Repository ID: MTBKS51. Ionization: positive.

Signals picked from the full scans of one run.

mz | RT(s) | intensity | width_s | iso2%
677.645 | 973 | 4.1e1 | 5 | -
141.985 | 973 | 3.6e1 | 6 | -
512.397 | 974 | 1.3e2 | 13 | -
636.612 | 974 | 1.2e2 | 21 | -
575.503 | 974 | 1.1e2 | 6 | -
477.399 | 974 | 9.7e1 | 13 | -
596.583 | 974 | 9.6e1 | 5 | -
626.530 | 974 | 9.4e1 | 7 | -
544.462 | 974 | 8.9e1 | 13 | -
619.575 | 974 | 8.7e1 | 8 | -
567.405 | 974 | 8.4e1 | 4 | -
463.378 | 974 | 8.3e1 | 10 | -
657.537 | 974 | 7.9e1 | 5 | -
429.303 | 974 | 6.0e1 | 9 | -
291.246 | 974 | 5.8e1 | 7 | -
714.553 | 974 | 5.5e1 | 4 | -
408.354 | 974 | 5.5e1 | 6 | -
251.186 | 974 | 4.2e1 | 6 | -
542.550 | 974 | 3.9e1 | 4 | -
718.685 | 974 | 3.9e1 | 13 | -
535.385 | 974 | 3.8e1 | 6 | -
366.310 | 974 | 1.1e2 | 28 | -
465.385 | 974 | 9.7e1 | 4 | -
543.428 | 974 | 9.6e1 | 20 | -
561.491 | 974 | 9.2e1 | 4 | -
391.280 | 974 | 8.9e1 | 3 | -
377.291 | 974 | 8.3e1 | 9 | -
367.299 | 974 | 6.2e1 | 6 | -
652.649 | 974 | 5.9e1 | 6 | -
422.348 | 974 | 5.9e1 | 5 | -
338.340 | 974 | 5.6e1 | 3 | -
427.366 | 974 | 5.0e1 | 8 | -
407.329 | 974 | 4.4e1 | 10 | -
403.299 | 974 | 3.5e1 | 4 | -
716.540 | 975 | 1.1e2 | 6 | -
505.422 | 975 | 8.6e1 | 7 | -
638.628 | 975 | 7.9e1 | 6 | -
436.364 | 975 | 7.6e1 | 8 | -
554.428 | 975 | 6.5e1 | 16 | -
661.616 | 975 | 6.1e1 | 11 | -
